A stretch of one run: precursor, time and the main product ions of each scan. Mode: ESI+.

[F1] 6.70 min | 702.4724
288.269|1000; 289.272|194; 290.286|154; 437.190|51

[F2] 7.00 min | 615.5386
290.284|1000; 291.287|214; 292.291|89; 337.105|148; 338.107|50

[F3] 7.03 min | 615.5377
290.285|1000; 291.288|287; 337.105|200; 338.107|45

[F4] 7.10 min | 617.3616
290.284|1000; 291.292|150; 301.176|150; 337.101|360; 338.104|135; 357.090|120; 375.101|213; 393.116|237; 449.181|132; 487.223|126; 505.237|220; 525.285|128; 543.283|196; 561.305|133

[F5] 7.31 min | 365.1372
105.037|65; 126.138|61; 185.111|65; 192.111|65; 204.067|60; 244.102|76; 255.121|70; 277.225|61; 291.276|74; 315.277|62; 336.933|60; 362.302|73; 363.270|96; 365.136|1000

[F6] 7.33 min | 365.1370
144.079|48; 158.961|48; 195.100|33; 219.111|34; 250.076|55; 263.166|50; 281.062|64; 321.148|40; 322.204|37; 343.145|71; 348.193|49; 363.244|51; 363.330|56; 365.137|1000

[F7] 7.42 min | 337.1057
95.086|53; 121.009|44; 127.109|45; 155.086|46; 173.137|52; 175.116|45; 195.174|56; 221.115|52; 264.807|53; 321.242|50; 335.117|72; 335.182|92; 335.305|52; 337.106|1000

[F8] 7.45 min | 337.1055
126.089|54; 130.161|56; 150.174|57; 203.142|77; 225.131|74; 240.141|52; 249.148|77; 293.170|103; 297.140|69; 319.229|71; 335.126|77; 335.184|130; 335.298|66; 337.105|1000

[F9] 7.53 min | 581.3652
179.142|33; 243.125|33; 269.210|62; 277.112|37; 301.142|125; 319.162|32; 333.169|38; 337.107|47; 365.135|75; 423.282|34; 442.292|32; 490.240|31; 554.098|35; 581.365|1000

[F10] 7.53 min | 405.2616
112.052|86; 161.102|95; 206.087|86; 211.173|164; 217.165|103; 231.081|83; 242.154|83; 261.166|98; 263.169|83; 386.251|103; 402.361|86; 403.083|87; 403.189|77; 405.260|1000

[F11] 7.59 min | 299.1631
127.107|45; 131.087|33; 133.100|46; 143.087|28; 206.117|30; 240.196|31; 257.152|54; 258.158|37; 279.228|62; 280.226|35; 287.729|28; 297.176|32; 297.261|46; 299.163|1000

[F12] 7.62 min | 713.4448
184.070|27; 318.234|25; 335.205|33; 337.106|26; 361.242|34; 365.138|37; 366.137|33; 418.268|30; 421.226|32; 423.272|26; 580.810|33; 653.398|34; 710.475|27; 713.445|1000

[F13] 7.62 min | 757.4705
184.071|75; 238.231|65; 239.235|65; 365.144|44; 496.335|65; 618.287|70; 753.522|82; 754.704|74; 757.469|1000

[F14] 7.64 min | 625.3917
184.076|24; 222.124|15; 259.110|25; 295.102|16; 295.205|22; 333.166|17; 337.099|16; 365.135|19; 426.690|15; 451.703|17; 491.241|16; 578.250|16; 622.448|19; 625.393|1000

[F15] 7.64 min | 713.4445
138.056|31; 184.068|22; 235.129|25; 301.152|21; 319.183|22; 337.105|26; 380.304|31; 419.228|26; 421.217|22; 518.321|36; 564.299|29; 578.642|30; 709.506|27; 713.446|1000

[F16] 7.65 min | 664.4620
131.073|82; 184.074|100; 221.745|76; 233.189|130; 337.107|140; 365.138|112; 390.211|82; 403.299|77; 458.725|80; 484.196|80; 496.350|90; 647.441|143; 648.444|102; 664.461|1000

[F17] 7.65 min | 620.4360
149.099|144; 150.105|120; 184.072|160; 216.198|117; 233.193|432; 277.218|175; 278.219|149; 301.139|200; 337.106|267; 338.112|114; 365.131|115; 603.410|322; 604.419|180; 620.440|1000

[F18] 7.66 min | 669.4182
147.083|18; 165.095|22; 172.121|22; 184.073|47; 216.022|21; 230.115|21; 337.098|26; 353.189|18; 361.230|25; 363.242|19; 365.135|31; 425.237|22; 666.470|19; 669.419|1000

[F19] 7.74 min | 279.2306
121.028|48; 149.023|1000; 150.026|121; 179.106|44; 277.180|56; 277.216|41; 277.250|42; 279.230|109

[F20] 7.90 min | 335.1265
97.109|34; 109.105|33; 130.159|35; 149.055|38; 199.131|36; 223.032|37; 279.067|48; 280.261|44; 293.167|72; 331.878|40; 332.331|51; 333.168|229; 333.239|81; 335.126|1000

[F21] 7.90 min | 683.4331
163.092|87; 184.074|169; 186.111|80; 249.255|102; 335.126|96; 337.097|113; 365.132|109; 373.194|104; 374.236|106; 375.210|113; 406.286|69; 413.235|91; 545.222|76; 683.432|1000

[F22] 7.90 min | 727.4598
184.076|116; 335.124|200; 337.105|54; 338.194|68; 349.136|93; 383.116|65; 413.300|80; 419.182|154; 421.226|88; 458.735|55; 459.304|60; 584.281|75; 667.325|65; 727.460|1000

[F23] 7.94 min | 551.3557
171.092|66; 174.096|70; 184.074|156; 209.193|79; 249.255|133; 277.212|161; 283.227|97; 301.139|222; 302.140|89; 340.693|77; 342.686|66; 343.229|71; 548.374|65; 551.355|1000

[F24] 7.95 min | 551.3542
122.101|63; 133.091|57; 184.072|74; 188.137|55; 199.094|74; 265.174|67; 273.182|73; 274.153|80; 277.216|56; 301.140|321; 408.720|56; 419.240|61; 533.258|66; 551.354|1000

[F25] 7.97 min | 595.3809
184.073|153; 259.081|37; 292.196|35; 297.195|47; 301.141|148; 305.160|37; 316.234|41; 317.117|44; 317.210|76; 318.249|42; 319.221|65; 321.234|43; 347.651|37; 595.380|1000

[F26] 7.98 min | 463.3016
121.071|86; 132.092|81; 149.025|72; 157.086|72; 209.191|131; 231.174|180; 257.077|101; 304.157|91; 330.126|89; 377.195|219; 385.170|87; 448.223|73; 461.290|86; 463.302|1000

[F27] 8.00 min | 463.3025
109.099|48; 175.040|51; 177.114|49; 185.119|56; 231.172|84; 283.224|57; 299.083|47; 337.162|52; 377.200|51; 429.174|46; 448.457|53; 460.360|94; 461.268|101; 463.302|1000

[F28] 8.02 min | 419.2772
122.128|53; 209.190|571; 210.192|109; 212.172|63; 225.190|53; 251.064|68; 286.106|50; 289.192|50; 293.128|56; 328.286|52; 329.744|53; 341.742|53; 417.328|63; 419.276|1000

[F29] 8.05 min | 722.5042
184.072|185; 233.147|180; 291.233|169; 375.250|199; 381.262|169; 419.115|161; 421.773|158; 427.684|188; 511.326|155; 512.315|169; 591.896|158; 719.476|193; 720.478|183; 722.500|1000

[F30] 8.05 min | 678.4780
158.903|144; 177.110|116; 184.076|312; 247.204|141; 324.202|149; 337.107|418; 365.132|166; 365.201|118; 367.206|189; 368.214|179; 400.355|141; 617.431|121; 661.451|123; 678.481|1000

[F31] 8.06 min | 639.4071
111.913|17; 131.091|17; 156.073|22; 184.073|35; 199.095|17; 200.107|15; 337.104|14; 365.143|27; 375.193|34; 441.268|19; 492.683|19; 553.302|36; 635.326|23; 639.409|1000

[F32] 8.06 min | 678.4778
128.159|141; 133.087|320; 177.135|112; 184.075|150; 247.205|318; 365.130|209; 376.248|103; 391.232|103; 435.215|130; 661.454|146; 662.462|117; 675.446|143; 676.418|107; 678.478|1000

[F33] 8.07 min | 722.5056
133.087|224; 147.078|213; 165.091|248; 184.071|253; 247.204|227; 317.120|152; 337.117|123; 375.290|152; 407.250|160; 636.387|133; 640.445|152; 705.482|365; 707.476|168; 722.504|1000

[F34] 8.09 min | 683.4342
133.066|14; 170.097|19; 184.074|15; 249.257|14; 315.172|18; 328.200|14; 375.243|23; 376.242|26; 516.737|14; 551.694|14; 597.330|16; 598.315|20; 637.373|16; 683.435|1000

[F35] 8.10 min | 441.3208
177.114|89; 205.086|70; 209.193|170; 231.173|1000; 232.175|184; 233.196|81; 235.167|70; 249.185|209; 250.189|84; 315.182|100; 316.185|67; 438.368|60; 439.384|84; 441.320|72

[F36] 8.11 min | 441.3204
133.081|56; 165.092|46; 184.073|57; 208.139|57; 209.117|69; 209.187|132; 231.173|1000; 232.177|251; 233.185|91; 249.181|137; 315.181|170; 316.182|91; 439.304|50; 439.387|106

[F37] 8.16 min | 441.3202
121.063|82; 133.084|45; 184.073|51; 209.189|76; 223.207|58; 231.172|1000; 232.177|257; 235.165|49; 235.204|43; 247.203|93; 249.182|135; 315.181|202; 439.384|67; 441.324|61

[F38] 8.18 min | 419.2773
111.078|20; 121.104|16; 155.068|21; 157.101|19; 209.190|252; 210.194|71; 276.130|16; 293.140|36; 333.162|28; 357.260|15; 385.219|18; 401.312|16; 408.817|15; 419.279|1000

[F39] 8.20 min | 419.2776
171.064|31; 184.075|24; 209.191|145; 210.196|21; 223.210|20; 262.125|18; 293.140|36; 312.177|17; 337.767|16; 348.264|26; 362.783|16; 391.194|16; 416.340|17; 419.279|1000

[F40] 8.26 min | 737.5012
184.073|205; 185.084|54; 192.119|82; 301.137|71; 333.242|83; 334.160|69; 366.150|82; 375.249|98; 383.311|77; 425.232|102; 478.369|52; 489.787|82; 708.494|53; 737.505|1000

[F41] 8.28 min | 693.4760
133.089|63; 184.073|93; 254.022|69; 270.154|76; 312.264|63; 326.278|67; 337.103|53; 357.183|52; 371.171|70; 399.220|63; 639.387|65; 654.270|52; 690.359|59; 693.475|1000

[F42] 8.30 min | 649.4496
184.074|132; 268.271|55; 328.189|44; 331.222|46; 333.167|45; 337.109|74; 345.241|54; 349.169|51; 359.248|65; 372.705|46; 401.738|66; 449.236|47; 487.829|49; 649.446|1000

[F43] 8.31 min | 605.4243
184.073|176; 219.134|53; 223.207|75; 297.243|68; 309.237|78; 311.255|65; 329.198|58; 333.169|72; 337.105|80; 338.109|73; 357.225|68; 371.240|56; 561.305|68; 605.421|1000

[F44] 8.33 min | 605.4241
139.115|39; 149.063|41; 297.242|232; 298.240|51; 303.145|39; 321.239|68; 324.195|52; 333.169|55; 337.106|56; 338.108|48; 350.166|61; 367.240|45; 415.783|40; 605.424|1000

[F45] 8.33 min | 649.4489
184.076|131; 337.105|194; 339.110|85; 341.269|82; 349.177|122; 350.176|85; 351.259|77; 357.226|102; 366.146|91; 375.242|110; 376.245|138; 377.247|122; 629.719|80; 649.450|1000

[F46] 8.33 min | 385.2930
119.081|99; 125.004|83; 165.161|70; 181.048|88; 201.124|65; 215.800|68; 269.201|70; 323.211|81; 325.180|90; 367.235|75; 373.220|68; 383.212|137; 383.346|89; 385.293|1000

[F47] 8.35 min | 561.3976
184.079|48; 290.293|52; 297.238|128; 298.243|38; 309.272|70; 323.249|48; 337.103|47; 414.203|32; 459.193|38; 461.147|32; 543.624|33; 558.356|34; 559.380|43; 561.398|1000

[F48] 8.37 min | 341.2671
105.034|38; 123.117|40; 151.143|34; 163.080|55; 301.139|34; 309.736|30; 312.229|33; 320.326|64; 321.273|52; 321.335|107; 322.343|66; 339.197|68; 339.233|67; 341.266|1000

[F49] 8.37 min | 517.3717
223.208|138; 245.195|59; 292.259|75; 293.173|81; 293.251|104; 293.715|56; 294.178|48; 295.219|85; 297.242|908; 298.241|169; 309.277|58; 424.264|57; 475.283|57; 517.371|1000

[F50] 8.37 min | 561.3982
184.071|76; 223.202|76; 239.195|92; 275.254|75; 294.252|80; 297.244|145; 326.160|71; 333.160|77; 337.108|104; 338.111|67; 339.169|83; 349.279|105; 357.192|84; 561.396|1000

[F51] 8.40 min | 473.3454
223.205|155; 224.205|60; 225.073|111; 245.191|258; 249.184|134; 251.200|95; 253.158|58; 253.214|118; 255.176|60; 263.193|59; 365.291|53; 370.773|53; 471.247|52; 473.344|1000

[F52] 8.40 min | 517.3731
223.205|191; 224.209|99; 261.224|62; 279.099|75; 292.260|235; 293.245|168; 294.280|227; 295.225|62; 297.241|1000; 298.243|207; 447.338|65; 499.354|86; 515.430|59; 517.369|739

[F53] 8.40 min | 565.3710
184.073|205; 257.097|98; 297.240|388; 298.253|83; 319.222|87; 327.271|91; 343.225|89; 345.240|215; 430.786|107; 522.462|142; 562.401|215; 563.365|149; 563.853|105; 565.369|1000

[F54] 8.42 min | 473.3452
124.080|75; 150.035|74; 167.060|71; 223.204|71; 225.078|117; 245.184|150; 249.145|80; 253.158|107; 253.216|231; 360.652|83; 471.292|115; 471.344|94; 471.420|92; 473.343|1000

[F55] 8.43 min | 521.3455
104.114|93; 184.073|115; 223.206|189; 239.200|156; 297.239|767; 298.241|109; 299.158|144; 299.201|111; 301.144|360; 301.210|275; 362.785|92; 505.303|105; 510.848|95; 521.343|1000

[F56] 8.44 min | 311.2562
111.041|83; 125.061|99; 209.117|165; 237.115|212; 238.118|109; 255.124|116; 265.179|92; 292.273|71; 293.174|88; 302.273|71; 309.204|83; 309.243|101; 309.275|324; 311.255|1000

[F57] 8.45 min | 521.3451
113.056|48; 184.075|123; 203.068|51; 239.201|48; 283.736|50; 297.241|1000; 298.244|172; 301.139|126; 311.260|76; 518.403|76; 519.336|69; 519.436|57; 519.842|63; 521.343|444

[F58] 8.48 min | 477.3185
188.140|83; 239.201|527; 254.222|94; 257.179|106; 259.177|82; 261.178|131; 317.179|86; 352.242|89; 406.303|88; 468.797|85; 471.820|83; 474.343|92; 475.302|115; 477.317|1000

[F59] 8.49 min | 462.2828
109.103|57; 181.121|48; 183.139|161; 184.146|55; 223.205|407; 224.209|67; 239.202|1000; 240.202|185; 261.184|45; 423.180|48; 460.285|42; 462.280|44

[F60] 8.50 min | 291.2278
107.072|316; 109.102|503; 124.078|429; 126.089|390; 136.112|316; 223.205|576; 239.860|407; 262.255|497; 269.196|294; 270.177|322; 275.261|508; 278.202|322; 289.208|672; 291.230|1000

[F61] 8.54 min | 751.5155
184.072|295; 283.274|78; 337.112|69; 338.102|100; 355.279|141; 388.249|139; 409.855|81; 462.285|102; 543.264|72; 615.383|78; 732.599|80; 748.486|97; 748.556|115; 751.515|1000

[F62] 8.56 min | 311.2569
121.100|40; 153.052|36; 181.157|30; 191.116|31; 209.116|79; 216.139|29; 237.111|102; 273.260|34; 291.271|41; 293.249|44; 309.197|38; 309.238|56; 309.276|98; 311.256|1000

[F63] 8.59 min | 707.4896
184.074|350; 185.075|47; 297.241|74; 311.256|115; 341.259|63; 349.206|54; 367.150|50; 388.253|54; 389.254|74; 430.315|56; 492.779|51; 529.138|48; 704.445|58; 707.489|1000

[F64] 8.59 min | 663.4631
134.095|87; 184.073|190; 311.254|546; 321.241|152; 335.175|79; 337.106|107; 344.229|117; 355.285|123; 385.162|79; 388.244|254; 396.727|85; 525.379|109; 660.516|97; 663.465|1000

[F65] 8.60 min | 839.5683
184.074|358; 205.211|78; 351.134|78; 462.779|79; 475.846|82; 529.213|56; 541.307|80; 548.312|56; 836.500|48; 836.615|62; 836.690|52; 837.226|84; 837.693|52; 839.568|1000

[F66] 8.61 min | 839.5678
184.073|245; 296.112|73; 313.287|78; 355.287|85; 370.971|71; 474.285|80; 532.366|74; 549.337|57; 569.900|75; 709.761|79; 736.079|71; 836.475|64; 836.591|80; 839.568|1000

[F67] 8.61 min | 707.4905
62.978|51; 184.074|302; 185.075|34; 236.154|49; 287.139|50; 311.252|68; 312.270|51; 355.284|38; 398.186|55; 419.208|35; 419.322|35; 421.236|91; 704.864|60; 707.489|1000

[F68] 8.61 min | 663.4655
184.073|164; 185.075|71; 246.200|63; 307.258|89; 311.256|267; 312.261|159; 355.286|89; 376.241|103; 377.293|76; 388.243|201; 660.516|66; 660.927|61; 661.542|72; 663.463|1000

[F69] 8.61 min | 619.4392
144.078|62; 183.103|63; 184.073|81; 244.142|69; 274.224|58; 307.945|69; 311.256|343; 312.262|96; 331.235|59; 333.167|188; 333.234|71; 335.228|73; 338.105|67; 619.436|1000

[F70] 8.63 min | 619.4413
104.112|58; 184.072|119; 311.255|442; 312.263|112; 329.206|79; 333.167|135; 333.249|53; 334.166|75; 337.103|95; 337.216|60; 338.100|57; 348.229|61; 540.234|59; 619.439|1000

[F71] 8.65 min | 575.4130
123.086|62; 157.019|57; 242.749|56; 261.105|78; 267.266|58; 289.272|89; 297.240|65; 311.256|377; 331.161|58; 371.192|56; 371.279|57; 405.258|64; 530.333|60; 575.414|1000

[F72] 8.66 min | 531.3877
117.091|80; 184.072|146; 209.150|65; 235.101|62; 297.247|59; 301.212|57; 307.257|84; 311.176|59; 311.257|478; 312.260|121; 319.216|62; 397.100|67; 529.436|61; 531.387|1000

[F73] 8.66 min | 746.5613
177.109|227; 184.075|889; 245.231|215; 311.253|295; 333.174|215; 335.180|366; 355.289|363; 388.242|247; 456.355|239; 457.294|378; 462.283|263; 729.552|327; 744.549|219; 746.559|1000

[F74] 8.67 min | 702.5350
184.075|719; 185.074|236; 217.104|138; 311.255|239; 388.246|385; 389.248|233; 391.245|170; 417.333|154; 419.219|188; 460.558|175; 685.506|141; 699.542|175; 700.550|178; 702.537|1000

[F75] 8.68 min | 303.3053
105.029|85; 107.069|84; 109.099|84; 123.118|144; 137.130|95; 149.130|94; 207.207|149; 245.189|90; 261.178|87; 289.209|102; 289.279|96; 301.142|109; 301.212|149; 303.304|1000

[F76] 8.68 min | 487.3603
139.114|85; 144.079|82; 184.068|193; 239.147|86; 263.192|68; 263.240|125; 267.194|306; 267.227|78; 277.248|136; 345.729|83; 346.729|82; 415.315|69; 484.883|101; 487.362|1000

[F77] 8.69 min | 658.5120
107.087|128; 149.024|138; 184.076|155; 277.296|134; 278.289|124; 311.254|319; 312.255|132; 388.247|1000; 389.253|214; 403.299|149; 406.725|124; 544.204|134; 641.489|172; 658.511|625

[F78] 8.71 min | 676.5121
184.076|267; 194.115|76; 244.967|62; 311.259|238; 312.254|72; 313.263|70; 328.128|63; 365.132|72; 370.788|74; 381.297|62; 388.246|1000; 389.253|388; 674.977|70; 676.510|99

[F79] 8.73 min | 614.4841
177.111|301; 184.075|171; 311.259|273; 327.230|221; 329.243|192; 333.170|343; 334.183|195; 337.104|493; 369.147|169; 426.360|166; 460.208|177; 490.346|177; 597.456|379; 614.484|1000

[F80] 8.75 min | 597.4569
154.087|50; 177.111|80; 184.070|118; 222.085|51; 253.234|52; 255.231|52; 295.172|51; 311.255|1000; 312.258|192; 343.232|51; 415.256|62; 445.279|52; 579.827|58; 597.449|130

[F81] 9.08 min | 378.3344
121.121|68; 131.087|75; 179.030|75; 184.074|119; 204.138|70; 211.137|66; 237.219|95; 259.206|76; 277.721|70; 317.200|100; 341.287|72; 343.713|76; 355.154|78; 378.334|1000

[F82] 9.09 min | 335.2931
100.076|100; 111.115|117; 137.099|115; 219.180|98; 224.127|209; 237.218|96; 277.211|113; 293.270|96; 321.312|108; 333.166|1000; 333.241|244; 333.282|185; 333.750|104; 335.293|166

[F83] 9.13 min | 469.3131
237.225|262; 245.156|40; 245.189|56; 259.204|157; 260.207|62; 299.145|42; 429.240|39; 435.326|56; 450.423|56; 466.363|59; 466.401|68; 467.300|86; 467.367|51; 469.314|1000

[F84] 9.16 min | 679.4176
133.086|72; 155.909|66; 184.074|140; 343.261|75; 349.272|73; 353.266|189; 364.196|112; 365.133|83; 495.400|114; 513.928|67; 531.250|64; 677.474|99; 677.532|91; 679.417|1000

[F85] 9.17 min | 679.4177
184.073|266; 267.123|70; 299.211|53; 323.186|86; 365.142|107; 378.324|60; 405.254|70; 415.244|54; 421.259|105; 423.257|55; 449.326|54; 495.412|53; 677.399|59; 679.417|1000

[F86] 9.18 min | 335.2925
138.070|76; 151.828|71; 192.188|95; 292.231|92; 293.173|165; 295.174|89; 314.253|88; 317.289|118; 319.301|85; 320.300|85; 333.167|1000; 333.238|336; 333.276|241; 335.290|291

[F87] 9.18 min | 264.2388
109.097|235; 123.079|257; 133.102|275; 137.095|251; 151.111|238; 152.114|222; 155.107|473; 165.129|479; 175.156|262; 177.130|243; 193.163|238; 262.235|267; 262.249|249; 264.243|1000

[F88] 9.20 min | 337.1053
125.056|42; 221.115|51; 258.870|44; 293.174|66; 296.161|42; 305.731|54; 317.243|46; 334.301|56; 335.123|71; 335.182|109; 335.220|73; 335.256|70; 335.295|209; 337.107|1000

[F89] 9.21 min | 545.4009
119.085|95; 184.076|108; 251.058|95; 251.240|104; 267.121|104; 267.229|99; 273.213|100; 291.226|104; 293.241|120; 297.228|113; 531.276|122; 542.428|101; 543.429|122; 545.402|1000

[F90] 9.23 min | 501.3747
151.077|56; 184.075|125; 195.172|83; 197.085|59; 249.224|83; 251.236|425; 252.241|121; 253.144|110; 254.137|67; 273.239|44; 313.159|44; 338.293|44; 499.285|95; 501.379|1000

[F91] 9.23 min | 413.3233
153.056|508; 171.067|303; 184.077|97; 227.129|255; 240.181|88; 283.189|133; 284.192|111; 288.730|92; 339.258|127; 391.776|91; 398.310|87; 411.254|111; 411.292|153; 413.324|1000

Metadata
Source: Tunicata
Instrument: Bruker Maxis qTOF
Study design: Extracts of South African tunicates were profiled by LC-MS/MS for molecular networking. The runs are individual collected specimens with no designed comparison.
Preparation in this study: Tunicate extracts analysed on a Bruker Maxis qTOF mass spectrometer.
Setting: South Africa marine collection
Material: tunicate extract
Method: Bruker Maxis qTOF
Data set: South African Tunicate Collection
Repository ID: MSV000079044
